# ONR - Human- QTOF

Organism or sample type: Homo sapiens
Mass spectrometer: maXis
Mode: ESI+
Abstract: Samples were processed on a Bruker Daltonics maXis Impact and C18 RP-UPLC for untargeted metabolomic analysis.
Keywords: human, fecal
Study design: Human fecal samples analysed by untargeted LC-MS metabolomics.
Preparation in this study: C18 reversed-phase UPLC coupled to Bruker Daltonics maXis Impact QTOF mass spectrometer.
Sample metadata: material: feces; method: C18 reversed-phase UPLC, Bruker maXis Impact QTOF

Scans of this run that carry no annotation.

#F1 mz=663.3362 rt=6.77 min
(125.095 2) (171.100 3) (209.115 2) (211.092 4) (227.128 7) (249.109 21) (250.112 3) (437.216 10) (438.220 2) (475.231 20) (476.235 6) (660.383 3) (661.392 11) (663.337 100)

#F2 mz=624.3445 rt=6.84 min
(209.115 2) (227.128 2) (393.972 2) (435.235 5) (437.215 4) (477.990 5) (540.007 11) (558.016 4) (621.362 6) (622.031 100) (622.364 2) (624.343 9)

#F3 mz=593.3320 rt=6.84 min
(123.040 15) (125.095 10) (138.089 16) (265.010 11) (275.126 36) (283.019 15) (313.273 11) (349.200 10) (377.192 11) (433.250 11) (575.321 11) (590.336 30) (591.354 100) (593.333 98)

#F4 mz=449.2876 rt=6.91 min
(95.085 4) (121.100 6) (123.039 4) (135.079 7) (139.112 4) (149.096 5) (175.113 6) (249.115 4) (249.145 4) (333.209 5) (335.191 4) (446.296 9) (447.270 60) (449.287 100)

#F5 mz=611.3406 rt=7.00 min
(107.084 14) (125.095 8) (183.100 7) (209.116 7) (227.127 15) (395.205 7) (439.236 7) (455.224 31) (493.243 22) (494.243 8) (565.329 9) (608.366 19) (609.329 100) (611.344 73)

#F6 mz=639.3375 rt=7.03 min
(125.096 5) (211.095 6) (223.129 4) (227.129 8) (239.125 5) (423.201 9) (437.215 9) (449.251 7) (451.231 18) (465.246 9) (636.349 5) (636.387 8) (637.358 60) (639.338 100)

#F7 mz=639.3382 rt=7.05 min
(125.095 2) (171.098 3) (211.093 6) (213.111 3) (227.128 4) (239.124 7) (423.200 12) (437.213 3) (449.252 6) (451.230 14) (465.246 11) (636.379 6) (637.359 40) (639.338 100)

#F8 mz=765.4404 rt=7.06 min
(125.095 4) (163.073 2) (171.102 2) (195.096 3) (227.126 8) (245.143 3) (351.218 4) (437.214 6) (577.333 10) (578.348 3) (579.349 4) (762.436 8) (763.423 32) (765.439 100)

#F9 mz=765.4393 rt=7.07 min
(123.082 3) (125.095 3) (227.125 10) (335.188 3) (351.180 3) (351.215 4) (353.229 3) (437.215 7) (575.320 3) (577.340 10) (579.346 6) (762.450 12) (763.424 38) (765.441 100)

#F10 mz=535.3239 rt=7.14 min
(109.100 6) (121.101 4) (125.095 8) (151.112 5) (171.100 4) (209.078 5) (249.147 6) (347.221 17) (417.226 7) (419.242 6) (532.297 7) (532.369 31) (533.373 100) (535.326 59)

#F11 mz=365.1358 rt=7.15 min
(105.031 1) (123.079 1) (145.101 2) (149.096 1) (153.091 1) (161.129 1) (163.076 2) (207.135 2) (213.045 2) (227.061 2) (245.068 2) (363.212 3) (363.250 8) (365.135 100)

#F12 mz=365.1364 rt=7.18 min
(91.053 2) (95.049 4) (105.031 3) (109.099 3) (145.099 3) (147.118 3) (149.131 3) (159.116 3) (161.099 2) (193.119 3) (245.074 3) (363.217 7) (363.249 5) (365.136 100)

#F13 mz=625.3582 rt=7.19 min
(393.969 3) (409.219 3) (437.252 5) (455.989 2) (475.997 3) (477.989 4) (540.008 11) (541.010 2) (558.017 3) (622.030 100) (622.398 2) (623.035 25) (623.348 9) (625.359 26)

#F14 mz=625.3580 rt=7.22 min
(125.095 2) (227.128 2) (393.970 3) (455.988 2) (475.996 3) (477.987 4) (540.008 12) (541.011 3) (558.018 4) (622.030 100) (622.382 3) (623.033 26) (623.363 8) (625.361 11)

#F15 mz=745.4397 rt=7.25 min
(125.095 40) (171.102 66) (189.112 43) (227.128 100) (228.129 23) (245.139 25) (397.220 35) (415.233 47) (539.321 41) (557.334 30) (742.392 22) (742.444 24) (743.433 76) (745.443 62)

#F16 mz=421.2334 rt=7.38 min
(95.085 10) (109.103 10) (146.981 63) (165.091 11) (203.040 12) (221.053 24) (321.144 55) (322.149 10) (351.182 10) (365.139 12) (419.185 21) (419.239 15) (419.274 33) (421.236 100)

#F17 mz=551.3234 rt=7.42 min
(121.064 3) (125.096 6) (165.091 3) (192.136 5) (193.121 17) (209.080 5) (227.127 6) (290.213 3) (291.195 6) (335.183 3) (391.209 5) (548.366 27) (549.343 44) (551.322 100)

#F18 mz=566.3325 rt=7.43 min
(93.069 5) (95.084 5) (125.094 6) (149.095 6) (193.122 5) (251.123 5) (379.209 5) (447.270 12) (505.313 5) (545.344 5) (563.353 100) (564.356 43) (564.663 6) (566.332 63)

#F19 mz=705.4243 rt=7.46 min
(121.063 1) (125.094 1) (133.084 2) (155.105 1) (166.086 1) (171.102 1) (177.113 1) (213.117 1) (227.127 3) (247.206 1) (365.135 2) (702.416 2) (703.420 7) (705.423 100)

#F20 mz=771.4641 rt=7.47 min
(133.084 3) (153.092 3) (189.112 5) (193.125 3) (209.114 3) (227.126 11) (397.224 3) (399.286 23) (400.290 5) (767.467 4) (768.453 23) (769.431 16) (769.459 17) (771.462 100)

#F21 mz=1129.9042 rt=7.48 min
(149.131 3) (169.121 3) (177.163 2) (195.137 3) (209.153 2) (245.226 2) (249.184 3) (263.200 3) (323.274 4) (341.284 14) (342.288 4) (359.295 100) (360.298 27) (361.301 4)

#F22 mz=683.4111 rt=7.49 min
(125.096 1) (133.085 2) (147.118 1) (163.110 1) (165.089 1) (167.108 1) (171.101 1) (227.127 2) (227.199 2) (245.139 1) (635.344 3) (680.418 6) (681.423 15) (683.411 100)

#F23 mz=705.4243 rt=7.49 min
(109.100 2) (125.095 2) (151.109 2) (175.111 2) (227.127 6) (227.202 2) (245.138 2) (359.296 2) (397.226 2) (415.236 2) (547.361 2) (702.432 6) (703.430 15) (705.424 100)

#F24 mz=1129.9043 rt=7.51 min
(149.131 3) (169.122 2) (177.163 3) (195.137 3) (223.169 2) (245.226 2) (249.185 3) (263.200 3) (323.274 5) (341.284 14) (342.287 3) (359.295 100) (360.298 27) (361.301 3)

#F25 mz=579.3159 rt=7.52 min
(123.080 2) (209.078 15) (210.081 2) (227.127 2) (359.297 2) (369.227 3) (391.209 12) (392.213 3) (393.226 6) (435.199 5) (576.325 10) (576.380 7) (577.336 19) (579.316 100)

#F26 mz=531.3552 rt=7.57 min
(97.100 12) (125.095 16) (171.100 29) (189.111 11) (201.146 12) (227.127 19) (245.137 11) (343.246 12) (369.227 11) (371.241 16) (387.239 12) (529.318 100) (529.342 87) (529.818 39)

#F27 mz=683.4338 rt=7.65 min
(123.114 2) (125.095 2) (171.100 2) (189.111 2) (227.128 5) (249.147 2) (385.180 4) (465.246 2) (465.297 2) (637.357 4) (679.407 2) (680.419 13) (681.424 30) (683.436 100)

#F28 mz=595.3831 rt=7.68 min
(125.093 2) (165.087 2) (171.096 2) (181.123 2) (211.093 2) (223.094 2) (227.128 2) (279.233 2) (393.226 2) (407.237 2) (563.359 2) (592.371 7) (593.332 31) (595.383 100)

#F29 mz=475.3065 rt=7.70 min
(119.084 4) (135.078 4) (137.096 4) (145.100 5) (149.095 7) (165.090 55) (166.092 5) (191.103 4) (333.203 6) (472.303 5) (473.243 5) (473.291 15) (473.345 89) (475.304 100)

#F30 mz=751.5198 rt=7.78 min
(109.100 1) (125.095 1) (189.111 1) (209.113 1) (223.132 1) (225.108 1) (227.127 1) (391.204 1) (437.223 1) (561.341 1) (563.320 1) (748.452 2) (749.445 8) (751.519 100)

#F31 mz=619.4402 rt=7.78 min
(133.097 1) (321.238 1) (331.953 1) (393.969 1) (415.972 1) (455.988 1) (475.992 2) (477.990 3) (540.006 8) (558.016 3) (616.365 1) (617.367 3) (617.408 3) (619.441 100)

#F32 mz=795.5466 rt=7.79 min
(125.096 1) (137.094 1) (165.091 1) (223.132 1) (227.129 1) (253.143 1) (277.182 1) (538.521 2) (609.346 1) (791.469 1) (792.457 3) (793.465 6) (795.546 100)

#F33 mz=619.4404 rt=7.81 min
(321.239 1) (331.952 1) (351.960 1) (393.971 1) (415.973 1) (455.987 1) (475.999 1) (477.989 3) (540.008 7) (558.020 3) (616.361 1) (617.370 3) (617.401 3) (619.440 100)

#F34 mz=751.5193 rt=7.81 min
(193.121 1) (227.125 1) (437.219 1) (439.225 1) (693.482 1) (748.438 3) (749.446 8) (751.519 100)

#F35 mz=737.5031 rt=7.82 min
(125.096 1) (167.104 1) (171.100 1) (189.114 1) (227.128 3) (333.210 1) (379.215 1) (439.227 1) (455.267 1) (579.353 1) (733.435 1) (734.446 5) (735.435 15) (737.503 100)

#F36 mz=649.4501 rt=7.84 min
(123.041 1) (125.094 1) (163.111 1) (207.099 1) (333.166 1) (463.301 1) (491.307 1) (531.375 1) (589.374 1) (646.397 2) (647.406 9) (649.451 100)

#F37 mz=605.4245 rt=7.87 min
(125.094 1) (211.091 1) (253.142 1) (263.160 1) (313.212 1) (335.185 1) (393.228 1) (415.278 1) (419.241 1) (585.372 1) (602.375 1) (602.428 1) (603.386 13) (605.424 100)

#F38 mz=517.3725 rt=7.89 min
(95.086 1) (109.100 1) (501.320 1) (514.307 1) (514.359 1) (515.300 3) (515.371 10) (517.372 100)

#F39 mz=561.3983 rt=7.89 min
(81.069 1) (125.096 1) (193.117 1) (227.127 1) (249.144 1) (263.166 1) (277.179 1) (363.218 1) (375.252 1) (419.244 1) (547.360 1) (559.331 6) (559.356 7) (561.398 100)

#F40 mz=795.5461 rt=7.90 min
(125.095 1) (163.109 1) (227.128 2) (239.121 1) (317.173 1) (355.286 1) (538.522 4) (539.523 1) (791.503 1) (792.476 2) (793.467 7) (795.546 100)

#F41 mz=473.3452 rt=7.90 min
(93.067 1) (107.084 1) (109.100 1) (111.079 1) (205.123 1) (471.304 2) (473.346 100)

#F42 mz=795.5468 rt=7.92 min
(81.069 1) (171.113 1) (227.126 1) (321.243 1) (343.221 1) (495.283 1) (501.289 1) (538.521 3) (539.515 1) (792.446 2) (793.476 5) (795.546 100)

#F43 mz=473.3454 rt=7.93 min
(95.050 1) (95.084 1) (107.084 1) (109.101 1) (119.084 1) (123.116 2) (125.094 1) (133.103 1) (147.079 1) (147.113 1) (175.142 1) (187.146 2) (471.310 3) (473.346 100)

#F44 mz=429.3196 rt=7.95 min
(95.084 3) (127.109 3) (161.132 2) (163.112 2) (165.093 4) (167.069 2) (199.147 2) (207.136 2) (223.131 3) (311.296 4) (427.214 2) (427.283 4) (427.371 2) (429.319 100)

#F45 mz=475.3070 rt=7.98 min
(95.085 7) (99.043 5) (123.078 7) (137.000 11) (159.118 6) (191.010 10) (191.106 7) (219.005 26) (233.116 8) (249.144 6) (472.292 7) (473.288 14) (473.336 34) (475.304 100)

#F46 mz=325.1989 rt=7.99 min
(81.069 5) (109.065 5) (116.986 8) (123.116 5) (137.132 5) (147.117 10) (151.110 5) (165.092 6) (175.146 5) (186.222 11) (269.136 18) (325.198 100)

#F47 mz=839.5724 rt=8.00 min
(109.100 1) (125.092 1) (171.102 1) (227.130 2) (275.199 1) (397.229 1) (445.230 1) (463.298 2) (465.315 2) (793.440 1) (835.534 1) (836.515 6) (837.496 10) (839.571 100)

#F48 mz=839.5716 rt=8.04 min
(151.112 3) (157.084 3) (207.139 3) (227.123 4) (389.168 3) (409.266 2) (419.279 3) (445.236 37) (446.237 5) (835.495 3) (836.505 10) (837.502 18) (837.521 17) (839.572 100)

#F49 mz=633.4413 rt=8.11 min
(109.101 3) (149.097 3) (193.121 3) (317.174 10) (318.175 3) (333.167 5) (335.182 5) (347.219 3) (349.195 3) (615.379 3) (630.366 4) (630.403 6) (631.412 33) (633.447 100)

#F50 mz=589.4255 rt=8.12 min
(125.093 3) (151.074 3) (171.097 3) (227.126 4) (228.130 2) (275.170 3) (317.173 5) (317.206 4) (409.344 4) (429.261 2) (586.347 5) (587.364 24) (587.553 5) (589.428 100)

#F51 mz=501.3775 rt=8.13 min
(121.099 2) (125.094 3) (135.088 2) (147.114 2) (165.126 2) (233.113 5) (249.144 2) (293.209 3) (317.206 3) (443.330 3) (499.302 8) (499.342 8) (499.373 10) (501.375 100)

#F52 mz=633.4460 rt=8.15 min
(125.095 5) (163.108 3) (187.146 3) (191.102 4) (195.097 3) (291.163 3) (307.188 2) (317.172 20) (333.169 5) (361.240 2) (435.237 5) (630.399 9) (631.414 37) (633.451 100)

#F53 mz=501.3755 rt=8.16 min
(98.983 2) (107.086 2) (121.097 1) (125.095 4) (171.098 2) (173.094 2) (233.114 2) (249.144 1) (481.351 2) (498.326 2) (499.313 8) (499.336 8) (499.377 17) (501.377 100)

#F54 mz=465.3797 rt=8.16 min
(107.085 6) (109.101 7) (121.100 7) (133.086 7) (135.114 5) (149.093 7) (159.122 6) (165.090 11) (195.138 6) (205.124 5) (283.172 5) (347.215 6) (462.319 5) (463.301 100)

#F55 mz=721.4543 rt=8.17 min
(109.062 5) (125.096 5) (193.125 10) (227.124 6) (291.195 6) (533.303 6) (533.366 5) (535.321 6) (547.361 6) (605.363 5) (703.430 6) (718.453 15) (719.438 71) (721.459 100)

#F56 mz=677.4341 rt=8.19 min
(107.083 9) (123.116 7) (195.099 7) (213.116 7) (227.130 21) (291.201 6) (335.190 8) (379.206 9) (401.216 7) (463.267 8) (491.335 8) (561.346 10) (674.428 23) (675.415 100)

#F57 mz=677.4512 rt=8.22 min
(123.080 8) (135.115 9) (189.111 9) (195.099 8) (227.129 13) (235.132 8) (245.140 9) (363.212 8) (379.204 8) (435.322 7) (535.326 8) (561.335 8) (674.419 27) (675.403 100)

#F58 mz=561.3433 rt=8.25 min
(121.101 6) (147.116 8) (155.104 8) (195.103 6) (249.144 9) (282.281 10) (317.173 9) (417.226 6) (503.337 8) (558.322 6) (558.355 8) (559.326 44) (559.374 100) (561.343 59)

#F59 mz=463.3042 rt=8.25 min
(111.079 6) (145.100 5) (149.131 5) (151.109 7) (165.091 6) (165.126 6) (173.132 6) (175.148 5) (183.061 5) (209.133 6) (329.209 5) (460.273 6) (461.300 21) (463.303 100)

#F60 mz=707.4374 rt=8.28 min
(149.094 5) (211.094 6) (227.126 9) (245.140 5) (293.210 5) (437.213 5) (519.328 13) (521.342 5) (531.271 5) (547.366 4) (703.454 4) (704.438 23) (705.440 90) (707.433 100)
